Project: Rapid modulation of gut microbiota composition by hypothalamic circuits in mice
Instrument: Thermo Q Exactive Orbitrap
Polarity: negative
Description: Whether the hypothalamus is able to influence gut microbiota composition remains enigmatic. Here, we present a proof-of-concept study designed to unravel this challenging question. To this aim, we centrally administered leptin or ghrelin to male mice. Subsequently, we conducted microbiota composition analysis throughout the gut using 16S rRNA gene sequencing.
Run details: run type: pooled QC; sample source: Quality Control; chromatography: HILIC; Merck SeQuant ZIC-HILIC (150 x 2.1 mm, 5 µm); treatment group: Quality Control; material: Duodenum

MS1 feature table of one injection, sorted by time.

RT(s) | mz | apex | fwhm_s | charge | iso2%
1868 | 98.0257 | 2.1e4 | 58 | - | -
1868 | 121.9525 | 1.9e4 | 39 | - | -
1872 | 137.9679 | 2.5e4 | 39 | - | -
1875 | 198.9348 | 2.6e4 | 39 | - | -
1875 | 172.8689 | 2.3e4 | 23 | - | -
1878 | 182.9981 | 2.9e5 | 97 | - | -
1878 | 90.9816 | 1.5e5 | 23 | - | -
1878 | 183.0052 | 1.4e5 | 55 | - | -
1878 | 155.0109 | 3.7e4 | 139 | - | -
1878 | 229.9374 | 3.7e4 | 36 | - | -
1878 | 124.0416 | 3.5e4 | 16 | - | -
1878 | 193.0875 | 2.5e4 | 32 | - | -
1878 | 252.9415 | 2.4e4 | 16 | - | -
1878 | 154.9198 | 2.3e4 | 91 | - | -
1878 | 117.0570 | 1.7e4 | 45 | - | -
1881 | 132.8691 | 7.3e5 | 42 | - | -
1881 | 212.9797 | 2.4e4 | 42 | - | -
1884 | 182.9827 | 3.7e5 | 32 | - | -
1884 | 253.8349 | 2.9e4 | 36 | - | -
1884 | 120.0216 | 2.3e4 | 32 | - | -
1884 | 164.8920 | 2.2e4 | 42 | - | -
1888 | 83.0255 | 4.6e5 | 91 | 1 | -
1888 | 187.0265 | 2.5e4 | 59 | - | -
1888 | 145.0161 | 2.4e4 | 32 | - | -
1888 | 273.0753 | 2.1e4 | 29 | - | -
1891 | 61.9900 | 6.6e4 | 19 | - | -
1891 | 182.9246 | 5.8e4 | 19 | - | -
1891 | 146.9731 | 5.7e4 | 120 | - | -
1894 | 192.0677 | 2.3e4 | 52 | - | -
1894 | 182.9594 | 2.3e4 | 32 | - | -
1897 | 162.9136 | 2.1e4 | 62 | - | -
1897 | 159.9732 | 1.8e4 | 23 | - | -
1901 | 82.9723 | 4.3e5 | 32 | - | -
1901 | 90.9806 | 1.5e5 | 29 | - | -
1901 | 182.9229 | 7.5e4 | 81 | - | -
1901 | 224.0415 | 3.3e4 | 142 | - | -
1901 | 213.9114 | 3.2e4 | 87 | - | -
1901 | 304.2361 | 2.8e4 | 72 | - | -
1901 | 218.8765 | 2.7e4 | 32 | - | -
1901 | 125.0257 | 2.1e4 | 19 | - | -
1904 | 94.0166 | 2.8e4 | 81 | - | -
1904 | 187.0622 | 2.7e4 | 74 | - | -
1904 | 82.0302 | 1.7e4 | 29 | - | -
1907 | 63.9925 | 1.0e5 | 68 | - | -
1907 | 350.1255 | 2.6e4 | 26 | - | -
1907 | 327.0949 | 2.4e4 | 75 | - | -
1907 | 112.9557 | 2.0e4 | 23 | - | -
1910 | 121.0419 | 2.9e4 | 91 | - | -
1910 | 90.9856 | 2.5e4 | 133 | - | -
1910 | 185.0573 | 2.4e4 | 52 | - | -
1910 | 147.0212 | 2.2e4 | 32 | - | -
1914 | 184.9852 | 2.7e4 | 42 | - | -
1914 | 266.1507 | 2.5e4 | 71 | - | -
1914 | 166.0552 | 2.4e4 | 33 | - | -
1917 | 137.0004 | 6.3e4 | 49 | - | -
1917 | 245.9470 | 2.2e4 | 36 | - | -
1920 | 90.9804 | 1.1e5 | 16 | - | -
1923 | 183.0052 | 1.4e5 | 68 | - | -
1923 | 183.0005 | 1.2e5 | 49 | - | -
1923 | 149.9893 | 4.3e4 | 71 | - | -
1923 | 514.2839 | 3.5e4 | 39 | - | -
1923 | 124.0086 | 3.0e4 | 36 | - | -
1923 | 356.9418 | 2.3e4 | 29 | - | -
1923 | 113.0193 | 1.8e4 | 39 | - | -
1923 | 213.9380 | 1.7e4 | 13 | - | -
1927 | 82.9723 | 4.6e5 | 13 | - | -
1927 | 138.0320 | 1.1e5 | 100 | - | -
1927 | 164.8920 | 2.3e4 | 36 | - | -
1930 | 66.0097 | 4.5e5 | 59 | - | -
1930 | 62.0016 | 2.5e4 | 39 | - | -
1930 | 120.9292 | 2.1e4 | 20 | - | -
1933 | 169.0153 | 2.7e4 | 68 | - | -
1933 | 94.9726 | 2.4e4 | 20 | - | -
1933 | 263.8911 | 2.0e4 | 20 | - | -
1936 | 137.0003 | 5.9e4 | 16 | - | -
1936 | 152.0112 | 3.1e4 | 97 | - | -
1936 | 143.0361 | 2.3e4 | 29 | - | -
1936 | 139.9305 | 1.9e4 | 65 | - | -
1940 | 182.9826 | 4.0e5 | 20 | - | -
1940 | 228.9792 | 7.7e4 | 36 | - | -
1940 | 164.8403 | 3.2e4 | 52 | - | -
1940 | 178.8441 | 2.4e4 | 20 | - | -
1940 | 158.0480 | 1.8e4 | 19 | - | -
1946 | 251.8385 | 2.5e4 | 39 | - | -
1949 | 228.9851 | 2.4e5 | 101 | - | -
1949 | 113.0257 | 3.3e4 | 46 | - | -
1949 | 146.0218 | 2.7e4 | 26 | - | -
1949 | 148.0165 | 2.3e4 | 20 | - | -
1953 | 229.0131 | 5.7e4 | 88 | - | -
1956 | 156.0675 | 2.7e4 | 78 | - | -
1956 | 215.0330 | 2.0e4 | 46 | - | -
1959 | 266.1507 | 3.1e4 | 13 | - | -
1959 | 167.9043 | 2.0e4 | 33 | - | -
1962 | 177.0424 | 2.5e4 | 104 | - | -
1962 | 166.0553 | 2.4e4 | 13 | - | -
1966 | 90.9817 | 1.5e5 | 33 | - | -
